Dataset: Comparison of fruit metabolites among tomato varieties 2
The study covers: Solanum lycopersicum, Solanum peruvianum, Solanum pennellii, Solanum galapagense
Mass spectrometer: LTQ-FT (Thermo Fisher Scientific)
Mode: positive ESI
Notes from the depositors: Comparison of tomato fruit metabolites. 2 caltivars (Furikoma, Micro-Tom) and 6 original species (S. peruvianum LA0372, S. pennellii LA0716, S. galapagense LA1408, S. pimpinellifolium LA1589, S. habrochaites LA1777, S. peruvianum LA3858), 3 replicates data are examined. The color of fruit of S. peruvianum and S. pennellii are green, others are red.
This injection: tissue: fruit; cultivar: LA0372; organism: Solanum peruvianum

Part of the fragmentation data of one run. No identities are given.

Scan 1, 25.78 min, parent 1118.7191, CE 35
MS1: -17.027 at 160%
M/Z: 660.696 767.114 774.366 793.329 794.360 889.720 901.298 938.818 956.556 959.764 1083.073 1100.389
Intensity: 9 22 56 58 69 43 13 13 49 83 100 43

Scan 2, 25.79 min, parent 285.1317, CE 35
M/Z: 147.073 148.114 267.164
Intensity: 98 100 2

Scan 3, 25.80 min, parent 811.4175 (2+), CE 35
M/Z: 308.267 439.261 538.357 665.768 666.417 680.396 722.849 723.488 727.754 728.552 736.796 737.545 788.484 793.645 794.532 802.145 994.663 995.475 1065.428 1066.526 1067.555 1164.496 1165.527 1166.513 1221.560 1222.539 1223.463
Intensity: 4 2 3 3 17 75 15 4 3 3 100 39 27 14 2 5 4 3 5 7 2 10 21 5 5 10 2

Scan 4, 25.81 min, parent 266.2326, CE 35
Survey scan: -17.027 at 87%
M/Z: 166.104 167.180 174.049 175.044 184.225 195.161 202.064 203.198 216.127 221.076 222.216 223.047 237.938 238.983 248.085 249.125 257.897
Intensity: 11 5 5 3 2 2 43 5 2 2 22 5 100 3 3 4 73

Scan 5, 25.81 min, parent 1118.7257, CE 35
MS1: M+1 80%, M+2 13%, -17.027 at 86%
M/Z: 312.209 372.210 681.148 707.271 791.115 793.596 846.451 956.272 1019.068 1030.399 1074.223 1080.251 1085.740 1100.137
Intensity: 41 30 23 22 100 66 27 23 43 11 24 32 32 95

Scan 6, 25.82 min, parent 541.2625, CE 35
M/Z: 404.805 406.887 453.698 456.252 474.728 481.908 489.123 491.328 492.081 497.742 498.504 510.540 519.216 525.139 525.761 528.957 529.750 533.384
Intensity: 7 5 4 11 3 9 7 100 4 26 7 3 2 6 51 3 2 3

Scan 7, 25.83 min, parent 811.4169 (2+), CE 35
M/Z: 308.350 666.314 666.947 680.193 680.979 722.774 723.443 728.008 736.736 737.463 788.530 793.191 794.013 802.119 995.462 1065.318 1066.457 1164.452 1165.472 1166.484 1221.574 1222.533 1223.527
Intensity: 3 7 3 46 14 12 5 7 100 33 23 4 6 3 3 4 9 8 18 6 2 9 3

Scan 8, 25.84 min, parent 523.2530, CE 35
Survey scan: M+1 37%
M/Z: 173.140 175.115 191.200 201.150 215.206 257.191 259.291 275.146 347.419 373.313 383.322 443.151 461.003 469.278 479.271 487.051 505.249
Intensity: 11 3 2 6 6 17 2 100 2 2 2 4 4 4 3 9 16

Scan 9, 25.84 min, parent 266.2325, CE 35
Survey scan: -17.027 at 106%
M/Z: 138.024 166.141 167.107 174.187 195.017 201.993 203.043 204.002 222.172 223.095 224.031 225.007 238.086 239.210 243.073 248.173 249.064 250.999 257.970
Intensity: 3 11 10 14 2 72 2 2 18 7 2 3 100 4 4 5 4 3 68

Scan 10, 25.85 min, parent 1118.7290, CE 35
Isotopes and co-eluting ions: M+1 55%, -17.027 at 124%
M/Z: 407.352 486.537 500.505 759.650 817.294 870.474 903.372 953.412 956.546 986.447 1100.256
Intensity: 30 24 14 29 18 56 11 18 100 24 9

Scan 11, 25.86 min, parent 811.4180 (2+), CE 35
M/Z: 308.226 538.249 666.185 666.857 680.262 680.991 722.939 728.522 736.768 737.561 788.501 793.664 794.657 801.947 995.487 1065.407 1066.461 1067.428 1164.407 1165.502 1166.484 1221.550 1222.604 1223.578
Intensity: 2 3 17 4 42 17 16 5 100 39 22 11 3 4 5 4 9 4 7 21 7 3 9 3

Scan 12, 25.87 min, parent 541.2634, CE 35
M/Z: 293.263 404.919 407.184 456.193 474.717 481.970 484.286 489.363 491.303 492.202 495.080 497.749 498.417 504.128 509.681 510.605 518.969 519.750 524.616 525.615 529.272 533.532
Intensity: 2 6 3 9 5 9 5 3 100 4 2 16 10 2 65 4 2 4 4 53 7 4

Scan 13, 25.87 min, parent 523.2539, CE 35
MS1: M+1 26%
M/Z: 158.964 173.087 191.102 199.205 201.159 215.215 219.219 231.179 239.008 257.193 275.233 364.874 443.110 461.008 469.511 471.757 486.452 487.250 504.916
Intensity: 5 6 3 2 5 8 2 3 3 13 100 2 7 3 3 2 3 10 22

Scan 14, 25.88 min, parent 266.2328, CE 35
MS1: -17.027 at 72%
M/Z: 166.130 167.068 174.022 175.111 201.966 203.014 222.191 225.162 238.068 249.140
Intensity: 8 7 7 3 43 4 12 2 100 3

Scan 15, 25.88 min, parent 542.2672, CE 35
M/Z: 159.000 279.170 294.331 308.202 320.661 359.933 370.249 386.259 409.114 415.263 453.534 456.262 457.373 458.137 460.839 467.393 470.568 475.904 478.143 482.459 483.325 484.906 491.996 492.652 496.149 497.903 498.680 501.125 505.333 510.175 510.868 511.736 524.040 526.700 530.682 534.359
Intensity: 4 5 6 4 3 4 8 4 5 5 12 8 13 4 6 6 5 5 9 18 5 7 62 38 4 23 17 6 4 89 35 5 57 100 9 6

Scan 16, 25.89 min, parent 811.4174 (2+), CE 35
M/Z: 666.326 679.772 680.475 681.556 722.870 723.694 727.937 736.949 737.959 788.327 788.929 793.604 802.152 994.422 995.557 1065.369 1066.555 1164.503 1165.475 1166.508 1222.557
Intensity: 11 7 35 5 13 2 3 100 6 12 6 9 4 2 3 3 6 7 16 5 6

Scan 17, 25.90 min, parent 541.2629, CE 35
M/Z: 404.813 407.019 453.719 456.294 474.947 482.218 489.281 491.314 497.934 504.417 509.722 519.432 520.253 522.978 525.115 525.759 529.557 533.441
Intensity: 5 3 10 7 10 6 5 100 28 3 58 9 2 3 5 48 6 4

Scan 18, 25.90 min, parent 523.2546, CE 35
M/Z: 159.096 173.200 191.213 198.907 217.162 239.281 257.295 275.122 361.213 365.363 381.178 399.051 443.166 460.966 469.508 479.267 486.800 487.409 493.124 504.116 504.981 514.338
Intensity: 3 6 3 6 4 5 15 100 10 4 2 3 8 13 5 9 4 3 2 3 29 3

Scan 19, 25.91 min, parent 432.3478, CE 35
M/Z: 414.356 415.202 423.000
Intensity: 100 6 4

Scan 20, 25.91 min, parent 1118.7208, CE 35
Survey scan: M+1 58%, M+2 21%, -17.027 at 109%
M/Z: 356.297 429.312 585.936 649.300 663.193 735.965 846.060 874.306 1082.313
Intensity: 70 20 16 23 47 100 51 31 55

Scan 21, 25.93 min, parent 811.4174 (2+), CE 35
M/Z: 666.313 667.139 680.277 680.995 722.832 723.531 727.785 728.552 736.922 737.950 788.510 793.727 794.583 802.053 994.411 995.365 1065.486 1066.434 1067.435 1164.499 1165.518 1166.547 1221.510 1222.545 1223.578
Intensity: 8 2 38 13 9 4 2 3 100 5 19 7 2 4 2 2 3 6 3 6 18 4 3 5 3

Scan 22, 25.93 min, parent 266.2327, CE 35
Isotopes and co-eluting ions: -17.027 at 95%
M/Z: 166.076 167.003 174.102 194.980 202.020 203.144 222.229 223.139 238.078 238.984 249.176 257.056 257.833
Intensity: 10 11 6 8 51 3 10 4 100 2 14 3 67

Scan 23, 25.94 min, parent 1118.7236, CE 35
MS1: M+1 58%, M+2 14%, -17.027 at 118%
M/Z: 406.915 544.105 586.028 668.471 714.093 779.142 799.498 956.272 1018.523 1057.065 1058.581 1090.289 1099.908
Intensity: 37 36 67 100 7 13 27 39 7 18 38 19 12

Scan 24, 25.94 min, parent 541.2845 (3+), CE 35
M/Z: 491.428 497.880 509.677 525.651 582.842 680.085 736.512 737.383
Intensity: 13 3 10 5 3 4 100 4

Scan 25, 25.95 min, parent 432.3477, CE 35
M/Z: 230.095 273.235 277.147 293.156 301.982 351.268 369.088 370.138 376.260 381.898 383.122 386.136 396.912 404.922 414.393 415.219 416.222 423.016
Intensity: 2 3 4 3 3 8 2 4 5 2 3 5 4 3 100 21 2 12

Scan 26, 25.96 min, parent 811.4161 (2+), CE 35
M/Z: 308.276 538.260 665.885 666.535 679.859 680.525 681.470 722.745 723.351 727.678 728.547 736.816 737.526 788.493 789.575 793.222 794.013 801.842 994.416 995.476 1065.503 1066.510 1164.511 1165.524 1166.606 1221.419 1222.550 1223.650 1359.141
Intensity: 4 2 5 11 10 46 3 14 4 3 2 100 24 23 2 6 6 2 2 2 4 7 9 18 6 3 6 2 2

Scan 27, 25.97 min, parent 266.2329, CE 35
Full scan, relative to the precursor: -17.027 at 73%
M/Z: 166.090 167.067 174.096 195.068 202.036 206.024 222.258 223.157 224.136 237.977 248.135 249.087 257.882
Intensity: 6 5 7 3 44 2 17 11 4 100 8 3 77

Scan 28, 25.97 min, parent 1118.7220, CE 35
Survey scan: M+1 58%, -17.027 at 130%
M/Z: 609.941 647.388 682.473 708.087 734.556 902.375 923.396 990.670 1100.569
Intensity: 100 47 52 83 87 74 94 40 47

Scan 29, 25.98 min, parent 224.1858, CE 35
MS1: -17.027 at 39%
M/Z: 140.171 159.945 161.164 165.020 178.205 183.049 188.094 189.125 189.973 194.989 205.928 207.084 208.189 218.975
Intensity: 3 2 8 4 3 13 4 3 3 2 10 100 17 3

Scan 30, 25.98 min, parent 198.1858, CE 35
M/Z: 67.086 69.098 70.085 72.024 79.102 81.036 83.090 84.085 85.075 86.103 93.075 97.062 98.055 99.075 105.031 109.073 111.149 114.119 123.134 124.139 125.132 135.152 139.121 152.151 156.200 180.085 181.062
Intensity: 16 40 3 17 20 50 98 3 7 21 45 100 3 3 4 16 32 32 9 4 25 17 5 2 23 27 7

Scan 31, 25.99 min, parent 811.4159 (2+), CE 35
M/Z: 456.144 666.279 667.066 680.220 680.907 722.919 727.772 728.526 736.769 737.466 788.414 789.061 793.264 794.030 801.848 802.486 994.420 995.369 1065.484 1066.440 1067.405 1164.464 1165.517 1166.499 1221.541 1222.474 1223.581
Intensity: 3 16 5 53 15 18 2 3 100 36 17 12 5 7 2 3 4 4 4 7 2 8 22 5 3 7 4

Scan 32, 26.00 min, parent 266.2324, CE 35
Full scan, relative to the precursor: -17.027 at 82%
M/Z: 138.102 165.927 167.081 173.944 175.099 194.981 202.102 222.213 223.212 235.259 238.052 239.026 248.163 249.176 250.131 258.231
Intensity: 3 15 5 6 2 3 56 23 6 2 100 3 8 17 2 40

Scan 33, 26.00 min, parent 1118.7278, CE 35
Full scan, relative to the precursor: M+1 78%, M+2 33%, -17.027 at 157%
M/Z: 681.216 938.290 956.025 973.721 986.546 1020.452 1087.643 1100.164
Intensity: 100 87 62 42 33 68 51 73

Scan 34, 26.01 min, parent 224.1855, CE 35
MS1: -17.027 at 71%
M/Z: 156.130 161.120 178.021 179.137 182.878 187.050 192.081 193.071 197.199 200.983 205.997 207.067 208.090 210.045
Intensity: 2 3 4 3 33 2 2 2 6 2 6 100 42 3

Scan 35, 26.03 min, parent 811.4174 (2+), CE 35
M/Z: 308.277 666.219 666.925 671.557 680.209 680.815 681.623 722.958 728.058 736.496 737.112 788.527 793.597 794.396 801.870 994.448 995.331 1065.504 1066.552 1164.477 1165.516 1166.592 1221.522 1222.528 1223.540
Intensity: 3 11 2 4 38 14 2 16 4 18 100 23 9 4 2 2 2 4 6 5 17 7 2 7 2

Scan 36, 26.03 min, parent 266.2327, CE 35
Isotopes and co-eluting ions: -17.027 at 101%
M/Z: 138.104 165.932 166.916 174.103 174.926 195.144 202.073 210.143 222.170 222.945 238.034 239.024 248.271 250.958
Intensity: 6 17 4 11 4 3 68 2 23 6 100 8 5 5

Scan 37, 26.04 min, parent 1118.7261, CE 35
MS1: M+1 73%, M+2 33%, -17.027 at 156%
M/Z: 411.465 660.145 667.607 793.934 806.409 848.480 956.216 957.445 994.562 1082.451 1103.146
Intensity: 28 57 41 17 20 30 86 51 100 23 11

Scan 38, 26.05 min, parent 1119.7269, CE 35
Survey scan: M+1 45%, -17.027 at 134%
M/Z: 503.341 965.107 992.084 1083.170 1087.536 1102.617
Intensity: 39 100 39 50 67 60

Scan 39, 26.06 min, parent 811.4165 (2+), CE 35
M/Z: 308.097 456.250 555.220 666.187 666.926 671.841 680.210 680.995 722.801 723.559 728.092 736.744 737.461 788.485 789.475 793.216 794.078 801.948 994.312 995.526 1065.435 1066.496 1067.526 1164.557 1165.559 1166.639 1221.464 1222.498 1223.454
Intensity: 3 2 2 15 5 3 58 22 11 7 7 100 38 30 3 7 9 5 3 3 5 7 2 9 21 6 5 6 3

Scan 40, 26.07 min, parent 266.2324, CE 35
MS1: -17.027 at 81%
M/Z: 123.074 166.174 167.116 173.882 174.905 202.018 222.169 223.119 225.168 230.241 237.980 249.144 257.922
Intensity: 3 15 6 9 4 50 25 3 3 6 100 10 74
